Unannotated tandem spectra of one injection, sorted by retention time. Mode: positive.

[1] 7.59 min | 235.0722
strong (>30%): 193.097 217.147
medium (5-30%): 105.056 165.094 175.047 179.126 189.093 191.159 199.164 207.195 218.137
weak (<5%): 109.088 123.109 128.868 147.146 151.022 161.041 163.126 173.157 174.187 175.950 202.941

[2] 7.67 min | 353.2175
strong (>30%): 162.033 335.170
medium (5-30%): 244.060
weak (<5%): 293.065 294.232 322.260 336.146

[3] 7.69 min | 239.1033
strong (>30%): 104.996 160.987 221.061
medium (5-30%): 133.011 183.080 193.185 203.149
weak (<5%): 89.069 117.089 137.088 141.062 147.053 151.049 169.135 177.085 179.049 181.055 195.104 197.082 207.131 211.152 211.848

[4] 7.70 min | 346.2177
strong (>30%): 119.084 226.213 254.244
medium (5-30%): 91.053 108.043 113.058 267.935 318.850
weak (<5%): 115.074 140.989 292.718 331.084

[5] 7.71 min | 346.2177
strong (>30%): 113.038 301.152 328.177 329.175
medium (5-30%): 226.218 258.106 285.967 287.020 302.049 304.147 305.070 311.026
weak (<5%): 179.173 198.162 200.077 209.106 210.183 266.205 275.045 285.230 314.210 331.227

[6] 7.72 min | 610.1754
strong (>30%): 355.065
medium (5-30%): 149.043 221.081 239.091 266.995 281.047 285.005 299.057 400.978 415.030 418.990
weak (<5%): 167.054 225.038 268.974 344.971

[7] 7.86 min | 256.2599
strong (>30%): 238.125 239.162 240.042
medium (5-30%): 122.084 136.082 161.102 196.188 196.840 200.146 211.258 215.061 220.163 221.270 228.214 241.077
weak (<5%): 137.126 147.103 153.928 174.129 198.082 210.100 215.920

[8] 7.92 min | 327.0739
strong (>30%): 250.949 327.078
medium (5-30%): 174.933 253.198 309.252
weak (<5%): 207.109 223.121 267.017 269.203 281.175 291.150 310.150

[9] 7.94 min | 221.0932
strong (>30%): 203.208
medium (5-30%): 121.086 123.021 133.176 135.111 147.063 161.101 165.125 177.123 179.140 180.038 185.097 193.130 204.137
weak (<5%): 91.120 129.120 157.940 163.141

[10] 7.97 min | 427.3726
strong (>30%): 101.058 111.042 129.053
medium (5-30%): 136.059 147.063
weak (<5%): 95.986 103.060 109.064 140.107 144.127 172.139 230.751 234.880 255.052 269.206 352.040

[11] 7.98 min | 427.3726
strong (>30%): 269.186
medium (5-30%): 129.067 287.210 410.268
weak (<5%): 111.017 141.187 367.258 409.200

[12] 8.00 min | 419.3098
strong (>30%): 127.083 275.067 293.112
medium (5-30%): 85.057 148.968 301.128 359.063 384.184 401.219 402.175
weak (<5%): 111.045 167.043 252.192 297.216 317.254 350.191 359.944 361.255 371.068 377.056 387.166 396.681

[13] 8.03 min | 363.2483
strong (>30%): 246.997
medium (5-30%): 99.086 149.073 265.109 303.101 331.213 345.167
weak (<5%): 233.130 235.190 241.015 278.850 282.848 299.300 300.080 316.961 321.166 327.294 335.027 346.291 356.121

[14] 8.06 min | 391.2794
strong (>30%): 148.942 279.113
medium (5-30%): 113.068 167.045 261.065
weak (<5%): 373.140 374.231

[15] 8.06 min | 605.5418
strong (>30%): 95.084 109.100 605.541
medium (5-30%): 97.100 107.084 111.115 121.099 123.115 135.115 137.130 149.130 247.238 265.248
weak (<5%): 93.069 125.131 151.146 153.124 165.161 167.141 177.162 249.255 267.264

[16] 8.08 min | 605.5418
strong (>30%): 588.227 605.534
medium (5-30%): 247.284 265.198 267.297 520.211 545.204 545.939 560.297 570.287 587.188 589.130
weak (<5%): 283.252 303.194 341.130 357.322 385.154 475.137 504.157 531.875 543.056 573.349

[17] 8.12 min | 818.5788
strong (>30%): 633.672 783.385
medium (5-30%): 403.176 729.509 731.705 800.536 808.048
weak (<5%): 291.218 470.390 553.209 593.240 615.499 631.721 650.368 671.392 711.495 720.942 733.552 765.516 774.977 786.562

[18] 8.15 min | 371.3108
strong (>30%): 111.042 195.033 268.260
medium (5-30%): 101.058 116.966 129.053 138.991 268.946 269.126 285.008 361.956
weak (<5%): 105.033 118.981 120.980 147.062 196.037 244.954 310.992 329.003 357.942 371.313

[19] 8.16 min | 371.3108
strong (>30%): 241.144 259.231
medium (5-30%): 128.990 147.056 268.224 329.048 353.145 354.382 355.143
weak (<5%): 111.083 194.931 265.140 269.179 311.027 315.228 328.023 330.099 339.228

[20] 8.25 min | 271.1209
strong (>30%): 271.121
medium (5-30%): 231.918
weak (<5%): 181.031 183.035 201.043 213.907 229.920 230.924 240.230 240.919 241.914

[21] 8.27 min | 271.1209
strong (>30%): 253.227
medium (5-30%): 97.104 128.998 151.089 152.979 153.967 183.174 187.218 193.242 201.114 209.064 211.134 215.006 224.901 227.162 229.057 233.278 235.140 236.084 239.220 243.135 254.164

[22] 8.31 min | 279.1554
strong (>30%): 204.984 261.109
medium (5-30%): 149.040 167.087 221.129 243.109 251.167 261.944
weak (<5%): 145.043 153.122 181.034 209.184 219.122 223.132 233.217 237.277 247.189

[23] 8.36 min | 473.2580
strong (>30%): 388.030 412.987 455.179 473.255
medium (5-30%): 230.864 268.729 309.010 313.155 343.221 354.672 357.103 361.375 409.830 410.893 415.138 417.177 420.705 428.314 429.102 437.079 456.298 464.952

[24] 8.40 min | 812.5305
strong (>30%): 207.949 605.687 627.582 714.628 725.506
medium (5-30%): 645.769 726.194 794.361 795.411
weak (<5%): 454.269 528.450 640.675 727.014 728.094 736.533 739.585 752.229 768.779 802.208 803.503

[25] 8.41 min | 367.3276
strong (>30%): 349.316 367.327
medium (5-30%): 183.183

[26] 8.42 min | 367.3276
strong (>30%): 308.973 349.338
medium (5-30%): 335.152 340.055 350.330
weak (<5%): 233.195 247.022 307.178 321.195 323.002 331.331 332.245 339.223

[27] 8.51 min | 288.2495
strong (>30%): 106.085 227.197 288.246
medium (5-30%): 178.068
weak (<5%): 177.065 270.239

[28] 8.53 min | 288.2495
strong (>30%): 106.038
medium (5-30%): 88.095 227.166 270.321 271.068
weak (<5%): 178.020 260.121

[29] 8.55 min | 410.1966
strong (>30%): 117.083 219.082 236.028 352.311 392.059 393.141
medium (5-30%): 99.034 120.102 201.990 294.089 318.202 325.127 338.294 347.026 349.205 351.069 356.748 363.146 365.242 369.098 377.226 378.227

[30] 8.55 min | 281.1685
strong (>30%): 105.032 245.092 281.168
medium (5-30%): 95.084 104.991 109.100 121.099 123.115 147.042 193.062 203.067 217.098 219.076 225.052 226.059 235.108 253.118 263.103 263.193 265.016 266.105
weak (<5%): 207.077

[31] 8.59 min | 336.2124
strong (>30%): 264.151 280.146 318.198
medium (5-30%): 179.224 198.229 239.135 254.108 292.200 294.064 294.998 304.193 319.088
weak (<5%): 98.070 127.075 171.098 208.202 214.092 248.134 273.162 276.220 305.213 326.251

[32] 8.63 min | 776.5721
strong (>30%): 591.732
medium (5-30%): 606.174 714.812 732.627 758.327 759.567
weak (<5%): 309.357 509.517 519.017 530.934 589.776 602.471 625.378 705.943 733.627 741.716 756.217

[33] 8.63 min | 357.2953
strong (>30%): 115.037 267.964 316.853
medium (5-30%): 105.032 227.922 315.143 317.857 326.848
weak (<5%): 91.053 133.047 185.009 203.020 237.916 276.813 279.952 287.003 297.135 298.843 341.011 357.292

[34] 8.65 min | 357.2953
strong (>30%): 245.046 339.194
medium (5-30%): 113.041 114.935 132.992 227.070 297.027 313.211 340.124 340.979
weak (<5%): 237.185 245.749 253.233 257.046 287.052 299.097 311.222 315.057 316.137 317.070 322.370 329.272

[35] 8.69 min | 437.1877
strong (>30%): 323.022 324.922 419.199
medium (5-30%): 210.939 212.958 303.086 326.026 327.016 351.741 377.020 392.373 395.179 420.262 428.309
weak (<5%): 238.295 281.129 337.284 374.037 375.255 379.166 399.157 401.236

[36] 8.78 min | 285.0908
strong (>30%): 239.189 267.152 268.134
medium (5-30%): 167.103 223.271 225.210 227.037 229.050 241.162 249.070 257.169 269.124
weak (<5%): 137.090 151.091 155.135 157.001 169.113 203.042 211.062 239.810 247.187 275.832

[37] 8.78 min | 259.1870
strong (>30%): 153.806 231.110 256.853

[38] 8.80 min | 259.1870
strong (>30%): 147.014 241.159
medium (5-30%): 129.044 143.119 181.152 198.173 201.120 217.068 217.923 229.154 242.155
weak (<5%): 121.095 149.056 159.089 162.969 188.090 200.219 203.129 213.111 215.850 223.174 227.124

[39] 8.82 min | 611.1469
strong (>30%): 422.994 555.086 611.148
medium (5-30%): 147.115 149.042 163.013 221.081 239.044 285.005 286.006 299.057 300.059 355.065 356.066 392.986 499.023
weak (<5%): 222.082 239.093 281.047 295.106 401.977 525.078

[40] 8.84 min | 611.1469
strong (>30%): 356.067 555.115
medium (5-30%): 355.055 593.502
weak (<5%): 281.034 372.116 416.252 499.188 553.252 567.393 575.174 578.196 594.239

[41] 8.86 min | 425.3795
strong (>30%): 367.382
medium (5-30%): 365.123 407.095 408.232
weak (<5%): 205.068 240.100 249.858 334.174 340.881 363.071 366.060 379.297 380.877 383.070 389.413 390.144 391.265 395.982 403.266 409.131

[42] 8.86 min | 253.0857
strong (>30%): 133.063
medium (5-30%): 105.032 121.063 229.920
weak (<5%): 168.982 175.073 235.108

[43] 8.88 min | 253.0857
strong (>30%): 132.994 195.054 210.966 235.084
medium (5-30%): 105.072 121.030 175.092 193.020 197.183 207.249 209.215 217.112 221.159
weak (<5%): 125.118 127.133 151.068 169.169 177.138 183.132 189.231 212.068 236.249

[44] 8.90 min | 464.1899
strong (>30%): 171.135 391.069
medium (5-30%): 97.105 131.102 211.094 304.263 320.866 335.006 350.406 352.019 408.096 436.056 447.167

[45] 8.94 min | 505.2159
strong (>30%): 445.173 452.840 461.939 478.059 487.242 488.226
medium (5-30%): 167.105 281.140 283.018 297.175 341.280 365.258 406.263 409.985 444.013 447.129 449.221 460.874 469.086 470.698 483.375 496.656

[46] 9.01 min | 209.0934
strong (>30%): 191.221
medium (5-30%): 113.031 121.118 131.006 149.030 151.092 153.108 163.145 167.052 181.148 192.094 193.007
weak (<5%): 111.008 111.892 133.081 137.107 139.131 148.149 182.050

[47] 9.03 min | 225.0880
strong (>30%): 105.014 207.215
medium (5-30%): 137.172 165.069 168.159 182.083 183.123 189.226 197.184 209.208
weak (<5%): 95.099 101.094 135.115 141.002 155.151 167.068 184.101 210.051

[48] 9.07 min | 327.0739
strong (>30%): 105.017 205.111 250.949 309.114
medium (5-30%): 174.992 207.073 223.028 253.235 266.994 281.346 285.140 295.311 310.068
weak (<5%): 89.122 123.119 133.076 181.002 221.074 249.008 268.279 297.048 299.077

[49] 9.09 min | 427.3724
strong (>30%): 101.058 111.043 129.053
medium (5-30%): 147.063 409.224
weak (<5%): 105.032 106.934 127.004 136.060 198.163 227.860 269.206

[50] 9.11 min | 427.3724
strong (>30%): 269.124
medium (5-30%): 128.999 287.135 367.115 409.143 410.206
weak (<5%): 110.965 141.021

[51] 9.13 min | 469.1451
strong (>30%): 410.793 450.380 451.272 452.291
medium (5-30%): 104.104 137.943 184.086 297.207 302.132 337.256 370.330 384.235 406.969 408.860 413.046 421.268 433.143 434.264 437.298 439.058 441.232 459.825

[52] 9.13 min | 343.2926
strong (>30%): 105.032 240.229
weak (<5%): 223.072 265.937 315.170

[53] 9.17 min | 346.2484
strong (>30%): 346.248
medium (5-30%): 328.274 329.190
weak (<5%): 180.928 183.221 186.992 206.987 209.097 226.139 241.825 258.186 261.130 264.174 272.219 285.980 286.809 302.276 305.006 311.179 318.943 322.713 337.790

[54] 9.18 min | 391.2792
strong (>30%): 149.021 335.039
medium (5-30%): 161.034 167.032
weak (<5%): 239.042 259.008 336.047

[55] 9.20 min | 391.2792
strong (>30%): 148.950 279.069
medium (5-30%): 71.055 113.017 166.947 261.001 334.954 373.194
weak (<5%): 193.108 313.151 374.264

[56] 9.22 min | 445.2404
strong (>30%): 427.221 429.085 437.017 445.239
medium (5-30%): 103.083 151.158 159.113 239.053 301.338 309.241 341.119 355.267 363.256 365.021 383.271 384.764 396.272 412.469 415.256 417.763 428.071 429.942

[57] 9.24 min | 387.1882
strong (>30%): 331.126
medium (5-30%): 175.013 231.075 275.064 387.188

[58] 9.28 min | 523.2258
strong (>30%): 505.131
medium (5-30%): 434.300 448.428 449.201 463.112 465.204 478.972 480.876 506.096 509.112
weak (<5%): 393.258 400.987 437.421 461.530 467.286 488.297 491.380 493.316 496.752 500.762 513.112 514.222

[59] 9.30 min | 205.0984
strong (>30%): 164.000 187.167
medium (5-30%): 133.126 135.127 146.954 149.122 163.026 169.192 177.063 188.197 203.079
weak (<5%): 111.106 200.185

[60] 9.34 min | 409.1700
strong (>30%): 351.302 391.252 392.209
medium (5-30%): 199.051 271.195 287.139 293.085 321.293 324.026 331.214 348.796 353.072 364.805 373.316 374.372 375.332 377.143
weak (<5%): 229.192 260.013 327.183 382.050 400.195

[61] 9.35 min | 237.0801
strong (>30%): 116.967 195.033
medium (5-30%): 134.977
weak (<5%): 105.032 152.987 191.083 195.076 209.093 227.922

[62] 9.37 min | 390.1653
strong (>30%): 335.039
medium (5-30%): 95.005 105.032 161.034 205.097 333.130 334.134 373.009
weak (<5%): 109.151 128.952 164.918 184.126 239.044 267.941 283.102 310.190 338.842 344.781

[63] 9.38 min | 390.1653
strong (>30%): 372.082 373.088
medium (5-30%): 325.076 334.142
weak (<5%): 309.302 329.140 333.180 335.069

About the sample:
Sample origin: Homo sapiens
Mass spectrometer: LTQ Orbitrap Velos
Run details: time: 36 h; extract: MPLEx chloroform/methanol, organic phase (lipids); material: cultured lung cells, lipid extract; treatment: pandemic H1N1 influenza virus (Cal04); method: lipidomics LC-MS/MS, positive mode, C18 column, LTQ Orbitrap Velos; strain: Calu-3
Data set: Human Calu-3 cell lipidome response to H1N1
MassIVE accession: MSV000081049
